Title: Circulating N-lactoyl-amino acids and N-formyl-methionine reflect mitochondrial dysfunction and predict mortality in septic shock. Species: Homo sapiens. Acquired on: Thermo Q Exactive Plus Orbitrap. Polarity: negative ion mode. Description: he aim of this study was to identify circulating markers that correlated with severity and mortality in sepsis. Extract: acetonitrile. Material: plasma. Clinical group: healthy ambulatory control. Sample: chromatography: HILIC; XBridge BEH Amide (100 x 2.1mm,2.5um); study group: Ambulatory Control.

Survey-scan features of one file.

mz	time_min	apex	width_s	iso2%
407.069	4.31	6.5e4	6	-
126.905	4.31	6.5e4	29	-
159.030	4.31	6.2e4	5	-
327.045	4.31	5.7e4	6	-
183.041	4.31	4.6e4	6	-
219.066	4.31	4.2e4	6	-
162.059	4.31	3.6e4	5	-
97.041	4.33	2.5e5	136	-
327.024	4.33	2.3e5	6	-
325.065	4.33	1.7e5	7	-
487.132	4.33	1.6e5	5	-
509.114	4.33	1.3e5	5	-
261.124	4.33	1.0e5	5	-
329.021	4.33	8.3e4	6	-
106.041	4.33	8.2e4	74	-
119.039	4.33	6.1e4	8	-
478.172	4.33	4.8e4	5	-
191.108	4.33	3.3e4	26	-
240.975	4.35	4.0e5	10	-
427.085	4.35	3.5e5	5	-
175.018	4.35	2.6e5	5	-
449.068	4.35	1.9e5	5	-
384.080	4.35	1.8e5	5	-
298.933	4.35	6.5e4	11	-
300.930	4.35	4.0e4	13	-
227.202	4.35	3.9e4	46	-
222.013	4.35	3.7e4	6	-
389.021	4.37	6.8e5	7	-
117.056	4.37	6.8e5	6	-
139.026	4.37	4.5e5	8	-
84.951	4.37	4.0e5	7	-
97.005	4.37	3.3e5	8	-
184.013	4.37	3.2e5	10	-
367.039	4.37	2.8e5	6	-
96.021	4.37	2.7e5	8	-
204.998	4.37	2.3e5	8	-
265.019	4.37	2.2e5	10	-
446.980	4.37	1.5e5	6	-
242.972	4.37	1.5e5	8	-
254.080	4.37	1.3e5	5	-
595.027	4.37	1.3e5	5	-
300.952	4.37	1.2e5	7	-
267.994	4.37	9.2e4	6	-
471.024	4.37	8.6e4	7	-
322.978	4.37	7.6e4	11	-
404.995	4.37	7.3e4	5	-
268.991	4.37	7.0e4	8	-
122.000	4.37	6.2e4	12	-
161.008	4.37	6.1e4	8	-
186.987	4.37	6.1e4	7	-
287.001	4.37	5.2e4	8	-
429.025	4.37	5.1e4	8	-
304.016	4.37	5.1e4	6	-
527.213	4.37	4.9e4	8	-
242.049	4.37	4.7e4	5	-
288.959	4.37	4.5e4	6	-
90.992	4.37	3.5e4	7	-
166.002	4.37	3.4e4	7	-
404.981	4.37	3.3e4	7	-
462.954	4.37	3.2e4	5	-
146.046	4.40	7.9e5	5	-
200.104	4.40	9.8e4	10	-
112.999	4.40	9.5e4	23	-
369.004	4.40	8.6e4	10	-
347.022	4.40	8.2e4	8	-
613.359	4.40	7.0e4	5	-
216.056	4.40	5.4e4	10	-
325.040	4.40	4.9e4	5	-
226.980	4.40	4.4e4	8	-
243.995	4.40	4.2e4	10	-
223.009	4.40	4.0e4	12	-
553.028	4.40	3.9e4	5	-
308.983	4.40	3.8e4	10	-
158.082	4.42	2.8e5	7	-
216.088	4.42	2.6e5	5	-
415.198	4.42	1.7e5	7	-
261.029	4.42	1.2e5	4	-
303.072	4.42	8.4e4	4	-
144.030	4.42	8.3e4	5	-
262.955	4.42	7.0e4	23	-
244.094	4.42	6.7e4	6	-
344.959	4.42	5.7e4	12	-
156.067	4.42	4.5e4	22	-
237.113	4.42	3.5e4	7	-
272.883	4.42	3.3e4	6	-
212.090	4.44	5.4e5	6	-
194.906	4.44	2.7e5	23	-
131.084	4.44	2.5e5	6	-
160.061	4.44	2.5e5	5	-
170.080	4.44	2.2e5	6	-
219.078	4.44	1.8e5	7	-
252.083	4.44	1.1e5	5	-
562.171	4.44	1.1e5	7	-
143.071	4.44	1.1e5	24	-
150.023	4.44	9.6e4	5	-
381.013	4.44	9.4e4	5	-
294.094	4.44	5.3e4	6	-
250.981	4.44	4.4e4	10	-
138.988	4.44	4.1e4	21	-
238.911	4.44	3.9e4	12	-
178.062	4.44	3.4e4	26	-
196.983	4.44	3.4e4	19	-
174.077	4.46	1.6e5	5	-
188.046	4.46	1.3e5	7	-
233.026	4.46	1.2e5	5	-
195.063	4.46	1.0e5	5	-
156.965	4.46	9.3e4	28	-
222.937	4.46	8.2e4	29	-
234.976	4.46	7.2e4	45	-
225.113	4.46	6.9e4	13	-
320.971	4.46	3.5e4	15	-
309.086	4.46	3.3e4	5	-
146.082	4.48	2.3e5	5	-
204.971	4.48	1.4e5	27	-
328.984	4.48	8.4e4	19	-
179.021	4.48	8.1e4	4	-
536.135	4.48	7.1e4	10	-
220.945	4.48	6.6e4	17	-
220.028	4.48	6.1e4	8	-
347.187	4.48	6.0e4	5	-
300.083	4.48	5.0e4	5	-
304.940	4.48	4.0e4	22	-
152.996	4.50	2.2e5	5	-
218.020	4.50	1.2e5	5	-
182.044	4.50	8.9e4	4	-
189.067	4.50	7.8e4	13	-
282.156	4.50	7.1e4	5	-
242.065	4.50	6.9e4	5	-
196.048	4.50	6.6e4	8	-
227.129	4.50	6.1e4	17	-
238.968	4.50	4.8e4	13	-
92.928	4.52	4.8e5	8	-
116.972	4.52	3.8e5	18	-
134.895	4.52	3.3e5	13	-
94.925	4.52	3.2e5	8	-
282.005	4.52	3.2e5	8	-
293.105	4.52	2.4e5	5	-
211.082	4.52	2.4e5	7	-
157.050	4.52	1.3e5	6	-
118.969	4.52	1.3e5	18	-
252.089	4.52	1.0e5	5	-
381.152	4.52	9.9e4	6	-
119.947	4.52	9.4e4	11	-
255.035	4.52	7.6e4	6	-
354.141	4.52	7.1e4	5	-
339.964	4.52	4.4e4	6	-
126.056	4.52	4.2e4	13	-
137.036	4.54	6.9e5	6	-
84.951	4.54	5.3e5	8	-
283.078	4.54	3.1e5	8	-
311.116	4.54	2.7e5	5	-
93.046	4.54	1.8e5	6	-
249.079	4.54	1.4e5	6	-
304.044	4.54	1.3e5	7	-
200.043	4.54	8.7e4	12	-
157.037	4.54	8.5e4	14	-
285.062	4.54	6.2e4	10	-
165.077	4.54	5.9e4	6	-
194.067	4.54	5.2e4	5	-
198.976	4.54	4.8e4	13	-
215.129	4.54	4.4e4	8	-
306.041	4.54	4.2e4	5	-
309.100	4.54	3.9e4	8	-
142.051	4.56	5.7e5	8	-
74.025	4.56	5.2e5	8	-
300.112	4.56	4.1e5	8	-
206.002	4.56	3.3e5	6	-
124.002	4.56	3.1e5	43	-
159.011	4.56	2.3e5	4	-
100.041	4.56	1.7e5	11	-
233.021	4.56	1.5e5	6	-
207.999	4.56	1.2e5	5	-
220.083	4.56	9.7e4	13	-
138.017	4.56	9.4e4	6	-
173.994	4.56	8.9e4	5	-
176.056	4.56	7.7e4	5	-
185.013	4.56	7.3e4	4	-
370.137	4.56	6.9e4	10	-
181.072	4.56	5.6e4	6	-
304.084	4.56	5.5e4	5	-
233.057	4.56	5.5e4	11	-
155.046	4.56	5.4e4	14	-
155.033	4.56	5.4e4	7	-
220.021	4.56	5.2e4	5	-
193.035	4.56	4.9e4	13	-
140.035	4.56	4.7e4	11	-
141.012	4.56	4.6e4	24	-
280.979	4.56	4.2e4	16	-
260.023	4.58	6.8e5	10	-
150.040	4.58	4.9e5	10	-
230.047	4.58	3.8e5	7	-
371.149	4.58	3.8e5	6	-
146.046	4.58	3.5e5	7	-
279.089	4.58	3.3e5	6	-
188.036	4.58	3.0e5	7	-
319.077	4.58	2.7e5	7	-
82.030	4.58	2.5e5	10	-
342.141	4.58	2.5e5	4	-
285.094	4.58	2.4e5	5	-
145.014	4.58	2.1e5	8	-
340.125	4.58	2.1e5	6	-
223.020	4.58	1.9e5	19	-
120.996	4.58	1.8e5	7	-
367.136	4.58	1.7e5	4	-
365.120	4.58	1.3e5	4	-
173.026	4.58	1.1e5	5	-
306.060	4.58	1.1e5	5	-
278.093	4.58	1.0e5	6	-
217.053	4.58	1.0e5	6	-
305.023	4.58	1.0e5	13	-
270.040	4.58	9.9e4	7	-
290.068	4.58	8.5e4	4	-
312.050	4.58	7.2e4	6	-
322.009	4.58	7.1e4	7	-
232.026	4.58	7.0e4	5	-
176.994	4.58	6.9e4	5	-
223.009	4.58	6.3e4	4	-
159.030	4.58	5.4e4	7	-
364.009	4.58	5.2e4	8	-
345.016	4.58	5.0e4	22	-
282.119	4.58	5.0e4	5	-
227.079	4.58	4.8e4	5	-
352.043	4.58	4.7e4	5	-
141.011	4.58	4.6e4	29	-
321.998	4.58	4.5e4	7	-
226.033	4.58	3.8e4	5	-
297.979	4.58	3.3e4	7	-
102.020	4.60	4.4e5	10	-
132.997	4.60	2.0e5	10	-
132.030	4.60	1.6e5	11	-
172.062	4.60	1.5e5	5	-
374.113	4.60	1.3e5	5	-
372.097	4.60	1.3e5	6	-
194.046	4.60	1.1e5	11	-
148.040	4.60	1.1e5	7	-
311.061	4.60	8.2e4	6	-
322.040	4.60	7.5e4	5	-
286.974	4.60	7.0e4	19	-
363.123	4.60	6.6e4	6	-
307.084	4.60	4.8e4	23	-
233.010	4.60	4.5e4	5	-
175.025	4.60	3.6e4	12	-
181.010	4.62	4.5e5	22	-
255.088	4.62	4.1e5	5	-
147.066	4.62	3.5e5	6	-
171.041	4.62	2.4e5	6	-
259.013	4.62	1.8e5	5	-
263.013	4.62	1.1e5	18	-
211.001	4.62	8.1e4	7	-
339.110	4.62	5.0e4	10	-
127.051	4.62	3.8e4	23	-
270.943	4.62	3.5e4	18	-
369.134	4.64	4.6e5	10	-
199.059	4.64	2.8e5	12	-
215.104	4.64	2.7e5	11	-
246.981	4.64	2.5e5	20	-
156.053	4.64	2.2e5	12	-
157.025	4.64	1.8e5	5	-
113.036	4.64	1.3e5	8	-
187.109	4.64	7.3e4	6	-
298.097	4.64	6.1e4	5	-
196.994	4.64	4.3e4	20	-
152.007	4.64	4.2e4	10	-
113.061	4.64	3.3e4	19	-
99.007	4.66	6.5e5	11	-
202.109	4.66	5.4e5	6	-
141.067	4.66	5.3e5	5	-
94.981	4.66	3.4e5	11	-
334.126	4.66	3.2e5	5	-
102.056	4.66	1.9e5	6	-
100.986	4.66	1.8e5	10	-
326.125	4.66	1.6e5	5	-
173.057	4.66	1.3e5	11	-
244.032	4.66	1.3e5	5	-
178.072	4.66	1.3e5	5	-
286.079	4.66	1.0e5	5	-
164.978	4.66	9.6e4	8	-
182.989	4.66	9.6e4	8	-
145.062	4.66	9.3e4	6	-
332.145	4.66	8.3e4	7	-
142.996	4.66	7.5e4	8	-
173.082	4.66	7.4e4	8	-
144.975	4.66	7.4e4	6	-
217.119	4.66	7.1e4	5	-
375.152	4.66	6.5e4	5	-
166.018	4.66	6.5e4	12	-
185.076	4.66	6.3e4	5	-
152.048	4.66	5.8e4	6	-
160.007	4.66	5.3e4	7	-
76.970	4.66	4.2e4	14	-
180.952	4.66	3.3e4	7	-
192.088	4.66	3.2e4	8	-
198.114	4.68	3.1e5	6	-
159.066	4.68	1.2e5	6	-
331.071	4.68	9.6e4	8	-
213.113	4.68	7.5e4	6	-
85.005	4.70	6.1e5	22	-
156.991	4.70	4.1e5	37	-
209.057	4.70	3.3e5	6	-
286.017	4.70	2.4e5	6	-
142.087	4.70	2.2e5	4	-
346.038	4.70	1.3e5	5	-
368.020	4.70	9.7e4	7	-
201.113	4.70	5.0e4	6	-
225.088	4.70	4.3e4	10	-
106.986	4.70	3.4e4	7	-
204.014	4.72	8.7e5	7	-
226.058	4.72	2.4e5	8	-
239.991	4.72	2.3e5	13	-
469.056	4.72	2.2e5	5	-
266.014	4.72	2.0e5	7	-
244.006	4.72	1.3e5	5	-
241.988	4.72	7.4e4	11	-
225.996	4.72	7.3e4	4	-
283.078	4.72	6.8e4	9	-
388.038	4.72	3.9e4	6	-
504.133	4.74	1.9e5	8	-
403.122	4.74	1.3e5	6	-
267.010	4.74	1.1e5	9	-
189.077	4.74	7.7e4	8	-
222.135	4.76	8.4e5	17	-
673.193	4.76	4.8e5	6	-
311.666	4.76	2.0e5	5	-
171.041	4.76	1.5e5	6	-
202.049	4.76	9.3e4	8	-
671.227	4.76	5.1e4	6	-
294.993	4.76	4.8e4	9	-
205.119	4.76	4.3e4	14	-
689.166	4.76	4.1e4	5	-
385.088	4.77	6.7e5	8	-
82.954	4.77	5.7e5	4	-
262.070	4.77	4.4e5	8	-
111.031	4.77	3.9e5	9	-
322.065	4.77	3.7e5	7	-
214.102	4.77	3.4e5	6	-
122.000	4.77	3.3e5	8	-
112.015	4.77	3.1e5	9	-
608.049	4.77	2.8e5	8	-
305.039	4.77	2.1e5	8	-
163.040	4.77	1.7e5	6	-
343.187	4.77	1.5e5	5	-
466.206	4.77	1.5e5	5	-
383.123	4.77	1.3e5	6	-
106.044	4.77	8.8e4	5	-
281.957	4.77	8.7e4	11	-
813.070	4.77	8.2e4	7	-
119.050	4.77	7.4e4	6	-
878.213	4.77	7.1e4	6	-
180.700	4.77	6.8e4	8	-
183.378	4.77	6.7e4	12	-
401.062	4.77	6.5e4	7	-
208.062	4.77	6.0e4	11	-
297.146	4.77	6.0e4	6	-
107.050	4.77	5.4e4	6	-
284.052	4.77	4.9e4	8	-
162.023	4.77	4.3e4	17	-
588.144	4.77	4.1e4	5	-
199.072	4.77	4.0e4	8	-
360.130	4.79	3.3e5	7	-
797.096	4.79	3.1e5	8	-
140.023	4.79	2.2e5	9	-
166.003	4.79	1.9e5	8	-
283.030	4.79	1.3e5	18	-
277.074	4.79	8.8e4	8	-
93.035	4.79	6.1e4	7	-
344.073	4.79	5.1e4	8	-
236.002	4.79	5.0e4	7	-
795.130	4.79	4.5e4	6	-
325.077	4.79	4.0e4	7	-
606.083	4.79	3.7e4	5	-
282.034	4.79	3.5e4	15	-
137.010	4.79	3.4e4	7	-
192.023	4.79	3.3e4	13	-
101.025	4.81	5.4e5	11	-
403.027	4.81	3.9e5	9	-
524.101	4.81	3.6e5	5	-
590.109	4.81	2.3e5	8	-
319.080	4.81	1.9e5	5	-
182.045	4.81	1.6e5	9	-
217.083	4.81	1.6e5	7	-
196.061	4.81	1.5e5	7	-
136.040	4.81	1.3e5	6	-
339.056	4.81	1.2e5	13	-
729.122	4.81	1.1e5	5	-
445.012	4.81	1.1e5	9	-
541.265	4.81	1.0e5	6	-
146.025	4.81	1.0e5	77	-
397.116	4.81	8.8e4	14	-
166.029	4.81	7.6e4	5	-
238.025	4.81	5.3e4	8	-
407.070	4.81	5.1e4	7	-
338.060	4.81	4.2e4	11	-
384.066	4.81	4.2e4	9	-
158.939	4.81	4.0e4	13	-
242.985	4.81	3.7e4	41	-
88.988	4.81	3.5e4	15	-
146.082	4.83	7.5e5	4	-
264.035	4.83	5.0e5	12	-
409.035	4.83	1.4e5	9	-
159.066	4.83	1.3e5	7	-
